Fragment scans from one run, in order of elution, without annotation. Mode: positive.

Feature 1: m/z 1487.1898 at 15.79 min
|m/z|intensidade|
|-----|-----|
|1094.5940|999|
|1161.9365|951|
|1454.0007|415|
|1138.8463|393|
|1394.5586|251|
|1233.1858|231|
|1390.9821|213|
|1188.5039|165|
|1421.3568|160|
|1425.2687|152|
|1405.9420|147|
|472.4778|139|
|1138.5682|137|
|1233.0862|136|
|1233.3225|133|
|1127.7815|128|
|806.8994|118|
|1131.8036|112|
|841.4542|108|
|1409.7888|106|
|1441.0028|103|
|1085.0844|102|
|974.3693|93|
|1322.8735|91|
|1390.7720|91|
|1365.7694|90|
|1085.7500|90|
|1119.0267|88|
|1105.1637|84|
|1064.9657|82|
|1157.5432|78|
|1424.0034|75|
|1336.9434|73|
|446.2868|70|
|1472.4497|69|
|969.0552|68|

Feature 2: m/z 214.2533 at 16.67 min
|m/z|intensidade|
|-----|-----|
|214.2532|999|
|205.0805|389|
|205.0707|117|
|205.0590|83|
|98.9534|63|
|105.9798|60|
|98.0319|57|
|92.0555|57|
|126.0974|54|
|198.0134|54|
|188.2203|51|

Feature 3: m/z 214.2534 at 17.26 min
|m/z|intensidade|
|-----|-----|
|214.2531|999|
|205.0767|479|
|205.0662|124|
|205.0965|88|
|204.9926|85|
|96.8958|66|
|53.0346|65|
|190.1044|63|
|74.9196|59|
|130.8839|58|
|50.9220|56|
|87.9477|55|
|156.0914|55|
|71.8875|54|

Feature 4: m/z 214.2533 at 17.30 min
|m/z|intensidade|
|-----|-----|
|214.2534|999|
|205.0786|412|
|205.1644|107|
|205.0666|102|
|145.9773|72|
|205.0090|69|
|159.0002|66|
|205.0594|56|
|55.9062|55|
|59.9207|54|
|111.9434|54|
|65.8819|50|
|88.1208|50|

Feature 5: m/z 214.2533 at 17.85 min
|m/z|intensidade|
|-----|-----|
|214.2532|999|
|205.0753|484|
|205.0660|143|
|205.0545|120|
|120.0531|82|
|169.8298|80|
|157.0982|79|
|154.0125|72|
|185.1671|72|
|205.0919|72|
|78.0978|71|
|165.9011|67|
|174.1490|67|
|71.0180|65|
|79.9974|65|
|166.1373|65|
|123.0927|64|
|140.8474|63|
|108.9855|63|
|66.0710|59|

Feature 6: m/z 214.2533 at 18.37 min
|m/z|intensidade|
|-----|-----|
|214.2530|999|
|205.0730|510|
|205.1584|99|
|141.1230|70|
|122.9033|68|
|82.0329|63|
|78.9030|62|
|123.8539|57|
|114.9939|57|
|145.1363|55|
|107.0558|53|
|51.9173|49|

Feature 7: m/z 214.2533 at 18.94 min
|m/z|intensidade|
|-----|-----|
|214.2531|999|
|205.0736|448|
|148.0733|76|
|165.9729|66|
|149.9806|65|
|140.8771|65|
|193.0647|64|
|174.8039|60|
|83.8660|60|
|120.9099|56|
|91.9444|56|
|59.0434|55|
|111.8749|53|

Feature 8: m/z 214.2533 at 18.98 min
|m/z|intensidade|
|-----|-----|
|214.2532|999|
|205.0795|327|
|205.0703|193|
|205.1645|88|
|58.0614|64|
|169.1671|63|
|185.1678|62|
|123.8364|61|
|174.2228|59|
|53.0192|55|
|174.7892|55|
|102.0102|55|
|123.0068|54|
|71.9201|54|
|53.9265|53|
|124.8440|53|
|130.8433|52|

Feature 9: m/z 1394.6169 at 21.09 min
|m/z|intensidade|
|-----|-----|
|1162.5221|999|
|1095.1451|751|
|1139.3552|430|
|1390.9724|256|
|1233.2449|242|
|1086.2262|143|
|1233.1188|142|
|974.4730|138|
|1139.1483|118|
|1117.1787|117|
|1366.3849|115|
|974.3214|113|
|646.1591|104|
|841.4623|101|
|806.8981|100|
|1009.6269|99|
|1337.5186|97|
|1189.2692|97|
|537.5395|97|
|1085.5725|95|
|1064.9711|94|
|1095.3837|92|
|1094.7783|86|
|1162.7283|86|
|1084.7123|83|
|999.5656|83|
|729.0380|82|
|1381.1279|81|
|448.7288|78|
|1162.1313|77|
|1142.3555|75|
|1094.4462|71|
|1195.3445|70|
|481.7156|69|
|680.4326|63|
|1136.9093|63|

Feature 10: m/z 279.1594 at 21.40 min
|m/z|intensidade|
|-----|-----|
|149.0234|999|
|205.0748|456|
|205.0866|91|
|205.1600|80|
|143.8254|76|
|212.8434|67|
|152.9524|66|
|169.8128|65|
|201.7862|64|
|157.8728|63|
|65.0817|62|
|188.1121|58|
|263.8834|56|
|122.1262|54|

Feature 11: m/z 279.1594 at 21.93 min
|m/z|intensidade|
|-----|-----|
|149.0234|999|
|205.0710|362|
|249.8966|62|
|143.8177|60|
|205.1542|55|
|74.8857|52|
|274.2631|50|
|90.9421|50|
|230.0484|46|
|105.0013|46|
|133.8906|46|
|256.7358|43|
|88.9561|42|
|84.8950|42|
|84.9950|41|
|93.8741|38|

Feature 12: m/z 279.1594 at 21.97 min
|m/z|intensidade|
|-----|-----|
|149.0234|999|
|205.0747|413|
|204.9903|83|
|205.9706|56|
|78.9373|53|
|249.9291|53|
|159.8092|52|
|118.1314|52|
|73.0038|48|
|214.0972|45|
|111.9137|45|

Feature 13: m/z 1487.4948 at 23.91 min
|m/z|intensidade|
|-----|-----|
|1162.4736|999|
|1095.0994|785|
|1395.2292|416|
|1139.3903|358|
|1454.6750|298|
|1233.1959|164|
|1406.5889|163|
|1189.1838|153|
|1391.0243|143|
|1139.0966|133|
|1425.9524|132|
|1117.1182|130|
|1391.3940|130|
|1410.4703|112|
|646.1322|106|
|1422.0210|104|
|1086.2762|99|
|1186.5677|96|
|1232.8289|96|
|1366.4186|95|
|1337.5804|94|
|974.3805|93|
|806.9129|90|
|1085.5919|89|
|1185.8107|78|
|1233.4697|78|
|1333.4646|75|
|1064.9713|75|
|1009.6116|74|
|1485.9290|72|
|1184.6017|71|
|818.6274|68|
|585.4711|68|
|1441.7090|66|
|626.2602|66|
|1209.5175|64|

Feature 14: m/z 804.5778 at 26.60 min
|m/z|intensidade|
|-----|-----|
|502.3523|999|
|520.3629|819|
|804.5761|242|
|284.0697|122|
|236.1496|81|
|646.2233|58|
|548.6164|43|
|728.4973|42|
|279.1568|42|
|800.0345|40|
|222.0001|38|
|511.4927|37|
|789.3138|37|
|570.7640|37|
|698.0776|36|
|411.1421|36|
|283.3242|36|
|765.2441|35|
|524.6329|34|
|511.3321|34|
|234.9554|34|
|472.4817|34|
|472.0327|34|
|380.3261|32|
|769.4644|32|
|545.8665|32|
|390.2000|32|
|613.7172|32|
|534.1053|31|
|233.2154|30|
|585.1960|30|
|322.0122|29|

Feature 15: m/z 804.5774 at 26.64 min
|m/z|intensidade|
|-----|-----|
|502.3525|999|
|520.3630|825|
|804.5760|165|
|284.0693|107|
|236.1488|55|
|646.2439|50|
|472.4807|37|
|617.1226|36|
|755.7438|35|
|348.3259|35|
|259.1899|33|
|755.2230|33|
|426.3129|32|
|454.6689|32|
|335.0583|32|
|448.7799|31|
|509.3514|31|
|275.2572|30|
|333.0250|30|
|257.8958|29|
|419.2114|27|
|228.1398|27|
|256.2214|27|
|229.0196|26|

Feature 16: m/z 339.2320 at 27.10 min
|m/z|intensidade|
|-----|-----|
|283.1691|999|
|205.0782|221|
|284.0694|107|
|143.8274|36|
|274.2811|34|
|308.2604|34|
|106.8611|33|
|255.0085|31|
|260.0764|31|
|82.9591|30|
|283.9707|29|
|205.0698|29|
|92.9792|28|
|329.7359|28|
|154.1507|27|
|125.1424|26|

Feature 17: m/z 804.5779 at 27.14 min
|m/z|intensidade|
|-----|-----|
|502.3528|999|
|520.3629|838|
|284.0709|201|
|804.5752|159|
|646.2477|112|
|472.4651|96|
|329.7172|88|
|728.1604|76|
|510.8125|71|
|236.1503|70|
|373.3022|68|
|617.0977|67|
|298.7441|64|
|709.9166|61|
|646.4712|60|
|258.7285|55|
|612.8173|55|
|406.2627|55|
|609.6256|54|
|281.3392|54|
|294.2271|53|
|284.1217|53|
|288.7031|52|
|281.2570|49|
|297.6932|44|

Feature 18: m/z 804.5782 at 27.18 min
|m/z|intensidade|
|-----|-----|
|502.3524|999|
|520.3630|784|
|284.0696|175|
|804.5720|146|
|646.2408|119|
|494.3094|74|
|548.1342|64|
|734.7799|63|
|329.7309|62|
|335.0674|59|
|253.2539|59|
|256.7323|58|
|537.6021|55|
|457.6875|53|
|568.3516|50|
|271.8839|48|
|239.8898|46|

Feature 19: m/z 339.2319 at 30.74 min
|m/z|intensidade|
|-----|-----|
|284.1727|999|
|283.1693|276|
|205.0859|140|
|284.0691|90|
|258.7680|33|
|205.1057|32|
|205.1710|30|
|249.8798|29|
|205.0006|29|
|205.0716|27|
|274.2436|27|
|329.6874|26|
|85.8869|26|
|298.1981|24|
|220.8260|23|
|333.3510|23|
|302.3491|23|
|204.0334|23|
|159.1368|23|
|129.1471|22|
|270.1814|22|
|297.0323|21|
|113.0364|20|

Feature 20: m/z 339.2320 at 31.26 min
|m/z|intensidade|
|-----|-----|
|283.1693|999|
|205.0848|378|
|284.0702|234|
|205.1033|101|
|205.0654|99|
|205.1705|75|
|140.8834|70|
|274.2755|65|
|322.7491|59|
|90.0939|56|
|313.2114|54|
|239.8822|50|
|282.2489|50|
|118.1119|49|

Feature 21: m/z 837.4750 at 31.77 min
|m/z|intensidade|
|-----|-----|
|583.2513|999|
|581.2362|566|
|837.4722|258|
|284.0695|183|
|537.5263|86|
|806.9665|86|
|646.1648|85|
|727.9067|83|
|329.6770|74|
|335.0215|69|
|403.4812|68|
|453.4804|64|
|437.2917|63|
|474.7235|60|
|418.4892|60|
|679.8455|57|
|249.8810|56|
|292.2807|55|
|311.9819|54|
|519.3716|52|
|534.0601|52|
|320.3255|52|
|446.1137|48|

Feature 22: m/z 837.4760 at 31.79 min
|m/z|intensidade|
|-----|-----|
|583.2521|999|
|581.2365|459|
|837.4794|214|
|284.0703|181|
|646.1624|77|
|537.5840|76|
|806.9697|65|
|423.8833|56|
|642.6224|55|
|580.0188|53|
|399.7873|50|
|411.6598|49|
|560.9255|48|
|290.1274|47|
|346.1942|45|
|490.5493|45|
|617.1205|42|

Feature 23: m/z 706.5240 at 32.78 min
|m/z|intensidade|
|-----|-----|
|428.3362|999|
|446.3470|835|
|478.3152|543|
|496.3255|329|
|205.0887|252|
|236.1486|237|
|706.5233|165|
|284.0697|155|
|646.1117|78|
|537.5335|51|
|472.4436|46|
|302.3665|45|
|573.3799|44|
|632.0510|42|
|387.9045|41|
|337.2573|41|
|250.8053|41|
|639.1386|40|
|405.8696|40|
|500.2712|39|
|281.1851|39|
|232.1438|37|
|457.2499|36|
|205.0996|36|
|300.1682|36|
|392.9465|36|
|234.0490|34|

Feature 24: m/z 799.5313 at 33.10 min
|m/z|intensidade|
|-----|-----|
|497.3083|999|
|799.5328|905|
|543.2906|268|
|284.0701|244|
|646.1014|124|
|727.6559|86|
|632.7393|77|
|319.9187|76|
|472.5093|72|
|494.7776|68|
|282.7387|67|
|340.0304|66|
|479.3294|63|
|747.1494|60|
|234.0654|60|
|348.4238|58|
|396.6980|56|
|252.1735|56|
|213.9618|54|

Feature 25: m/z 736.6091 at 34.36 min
|m/z|intensidade|
|-----|-----|
|465.3571|999|
|547.4717|319|
|205.0963|314|
|284.0699|170|
|205.0870|108|
|646.2382|100|
|603.6367|85|
|283.7776|73|
|373.2968|72|
|705.0603|63|
|281.7154|63|
|661.0456|61|
|274.2579|61|
|297.8997|60|
|302.3691|60|
|246.7836|60|
|693.5675|59|
|726.9623|58|
|255.8587|57|
|328.4014|57|
|249.2141|56|
|723.6545|55|
|521.1415|54|
|206.8421|54|
|342.2949|53|
|452.8873|53|
|392.9113|53|
|526.4111|52|
|256.1739|50|
|309.0887|48|
|205.0006|48|
|356.2957|47|
|213.1185|43|

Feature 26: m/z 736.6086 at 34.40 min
|m/z|intensidade|
|-----|-----|
|465.3572|999|
|205.0944|295|
|547.4704|223|
|284.0700|171|
|205.0087|106|
|646.2329|89|
|205.0859|80|
|726.8827|74|
|418.4898|64|
|425.9194|59|
|406.7846|56|
|675.8495|52|
|552.8557|51|
|205.1106|51|
|302.3600|51|
|472.4471|48|
|670.7432|47|
|279.1588|46|
|554.8053|46|
|505.1198|46|
|546.1485|46|
|225.9303|44|
|195.9118|39|

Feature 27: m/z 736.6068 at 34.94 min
|m/z|intensidade|
|-----|-----|
|465.3573|999|
|205.0967|376|
|547.4707|240|
|284.0695|174|
|646.2179|93|
|472.4280|85|
|418.4812|82|
|537.5198|74|
|617.0509|61|
|716.5025|59|
|711.8019|57|
|570.5847|54|
|231.8100|51|
|477.9939|51|
|319.7934|48|
|648.2820|48|
|205.1808|48|
|619.6775|46|
|209.7627|45|
|258.8565|43|

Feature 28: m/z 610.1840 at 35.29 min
|m/z|intensidade|
|-----|-----|
|355.0697|999|
|205.0941|238|
|284.0690|142|
|268.9777|131|
|285.0100|112|
|527.1270|57|
|205.1126|51|
|205.1800|47|
|156.9607|43|
|205.0755|43|
|537.5573|42|
|266.9996|42|
|507.9966|41|
|176.0769|41|
|469.2531|41|
|397.8591|41|
|253.0173|40|
|281.3424|39|
|487.4059|38|
|258.7454|38|
|187.8792|38|
|457.0004|36|
|239.2623|36|
|308.7303|34|
|220.9700|31|

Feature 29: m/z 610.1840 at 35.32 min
|m/z|intensidade|
|-----|-----|
|355.0703|999|
|205.0948|234|
|284.0702|135|
|205.0853|111|
|285.0092|96|
|268.9784|92|
|205.1089|80|
|299.0622|49|
|338.1581|43|
|519.8082|42|
|329.7008|41|
|302.3665|40|
|579.0185|39|
|589.5988|38|
|178.9143|38|
|309.1787|37|
|533.1753|37|
|172.7852|36|
|217.1853|36|
|250.9833|36|
|495.3043|35|

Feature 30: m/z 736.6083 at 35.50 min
|m/z|intensidade|
|-----|-----|
|465.3574|999|
|205.0978|338|
|547.4716|329|
|284.0703|203|
|646.2055|130|
|389.4783|76|
|617.1041|75|
|472.4616|74|
|418.5111|74|
|502.0257|63|
|303.0693|63|
|715.6760|60|
|392.4485|60|
|358.8034|59|
|265.0924|54|
|545.0435|54|
|312.8539|48|

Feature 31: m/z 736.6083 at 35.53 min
|m/z|intensidade|
|-----|-----|
|465.3571|999|
|205.1039|287|
|547.4723|270|
|284.0690|167|
|646.1892|101|
|205.0951|99|
|205.1189|84|
|537.6019|71|
|352.4368|59|
|617.1525|59|
|734.5161|58|
|213.1182|57|
|373.3354|56|
|205.0831|53|
|246.9032|53|
|480.1893|53|
|595.9963|50|
|595.9626|50|
|728.0323|49|
|393.4663|47|
|285.9247|46|
|258.3011|42|

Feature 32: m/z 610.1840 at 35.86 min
|m/z|intensidade|
|-----|-----|
|355.0701|999|
|268.9786|105|
|285.0096|101|
|205.1030|67|
|299.0616|50|
|284.0699|41|
|371.1018|31|
|205.0936|23|
|472.4607|22|
|239.0958|21|

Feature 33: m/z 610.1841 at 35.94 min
|m/z|intensidade|
|-----|-----|
|355.0698|999|
|356.0699|866|
|205.1031|178|
|284.0694|100|
|268.9784|98|
|285.0100|87|
|205.0944|76|
|286.0087|59|
|201.7605|56|
|299.0622|56|
|269.9772|53|
|329.6960|46|
|472.4377|43|
|585.7382|41|
|385.2355|39|
|302.3615|38|
|274.2505|38|
|218.2680|33|
|578.9401|33|
|316.6997|33|
|496.2737|32|
|293.0757|32|
|479.0904|32|
|325.1919|31|
|452.5080|31|
|476.1600|29|
|162.8511|28|
|205.0778|28|
|303.8437|27|
|329.2969|25|
|320.3564|24|

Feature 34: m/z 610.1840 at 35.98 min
|m/z|intensidade|
|-----|-----|
|355.0701|999|
|356.0704|941|
|205.1026|185|
|268.9780|121|
|285.0097|111|
|284.0695|96|
|205.0933|69|
|286.0094|67|
|299.0616|56|
|418.4620|50|
|329.6791|49|
|373.2617|48|
|537.4910|44|
|472.4033|42|
|201.7605|39|
|205.0177|38|
|582.6848|38|
|442.3973|34|
|257.1913|33|
|344.3796|33|
|508.6511|33|
|354.0919|32|
|535.8655|32|
|531.6279|31|
|273.8637|31|
|394.1740|31|
|261.0776|30|
|236.0554|30|
|601.9490|29|
|398.7267|29|
|416.1176|29|
|467.1124|27|
|364.0267|27|
|551.2940|27|

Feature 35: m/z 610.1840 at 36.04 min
|m/z|intensidade|
|-----|-----|
|357.0667|999|
|355.0703|816|
|356.0702|547|
|205.1041|344|
|284.0691|160|
|268.9778|93|
|201.7646|85|
|373.2818|80|
|205.1901|78|
|205.0948|78|
|285.0095|75|
|431.2182|65|
|579.0251|64|
|527.1281|61|
|417.3465|61|
|287.0082|60|
|257.8406|57|
|472.4285|57|
|205.0188|57|
|272.1483|56|
|188.8335|56|
|301.0586|56|
|205.0848|54|
|330.3700|53|
|287.9047|52|
|205.8306|52|
|204.9979|51|
|491.3719|48|
|194.9100|47|
|171.9654|43|

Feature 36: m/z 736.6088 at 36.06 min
|m/z|intensidade|
|-----|-----|
|465.3569|999|
|205.1076|298|
|547.4718|266|
|284.0687|190|
|205.0984|106|
|472.4438|82|
|646.1368|79|
|201.7626|79|
|418.4992|79|
|348.0078|63|
|335.0306|63|
|728.0462|62|
|734.5390|61|
|288.2656|60|
|436.7748|60|
|302.3675|59|
|645.0222|59|
|367.2095|55|
|454.3500|54|
|205.1236|53|
|552.5529|53|
|452.8931|52|
|373.2913|52|
|388.4495|52|
|389.4810|52|
|441.2654|52|
|373.2709|49|

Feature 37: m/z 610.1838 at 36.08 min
|m/z|intensidade|
|-----|-----|
|357.0662|999|
|355.0699|889|
|356.0697|423|
|205.1082|302|
|284.0705|163|
|205.0995|140|
|270.9744|98|
|287.0061|91|
|268.9791|85|
|285.0093|80|
|373.2819|72|
|472.4358|63|
|258.7377|61|
|554.0809|54|
|339.2808|53|
|239.2274|52|
|162.0701|52|
|300.0596|51|
|443.1919|51|
|205.1260|50|
|373.9731|49|
|450.8213|49|
|489.7861|49|
|353.9117|47|
|381.1442|46|
|248.0296|45|
|214.8701|45|

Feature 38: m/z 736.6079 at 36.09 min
|m/z|intensidade|
|-----|-----|
|465.3576|999|
|205.1063|284|
|547.4725|274|
|284.0695|158|
|205.0969|87|
|205.1911|85|
|646.1269|80|
|205.0223|71|
|538.5688|57|
|399.1113|57|
|201.7621|56|
|442.8142|55|
|205.0890|55|
|243.2910|53|
|354.9256|53|
|532.8231|52|
|337.0279|52|
|335.0294|52|
|205.1248|52|
|389.0567|49|
|194.1684|47|
|235.0693|47|
|530.3047|46|
|237.2080|46|
|371.4553|45|
|588.6910|45|
|517.6591|45|

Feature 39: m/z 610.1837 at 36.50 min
|m/z|intensidade|
|-----|-----|
|355.0701|999|
|356.0702|647|
|285.0101|109|
|205.1034|107|
|268.9784|104|
|284.0694|62|
|299.0629|51|
|205.0936|50|
|269.9779|42|
|371.1003|36|
|201.7638|28|
|300.0622|26|
|239.0954|23|
|329.6890|22|
|249.8702|22|
|169.1440|21|
|211.8086|20|

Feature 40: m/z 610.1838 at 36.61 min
|m/z|intensidade|
|-----|-----|
|357.0668|999|
|355.0705|993|
|356.0703|562|
|205.1015|314|
|284.0696|195|
|285.0092|127|
|205.0927|121|
|268.9784|105|
|205.1879|84|
|287.0088|84|
|301.0585|80|
|537.5289|67|
|205.0163|65|
|283.2921|63|
|484.7867|63|
|373.2809|62|
|321.3202|61|
|375.0736|61|
|165.9034|59|
|495.2845|58|
|299.9749|57|
|258.7096|56|
|325.9600|55|
|328.1313|54|
|205.0757|54|
|482.8563|53|
|249.8845|51|
|178.1474|51|
|413.9162|49|
|189.9321|47|
|338.9845|47|
|284.9918|47|
|190.9404|46|
|258.8188|46|
|336.6947|46|

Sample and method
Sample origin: Chlorella sorokiniana
Instrument: LTQ Orbitrap
Study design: Chlorella sorokiniana cultures were extracted with different organic solvents to compare the metabolites recovered. The design compares extraction solvents with two replicate extractions each.
Extract: butanol
Material: culture
Title: Thesis - Chapter 3: Extraction Solvent
Tags: Microalgae
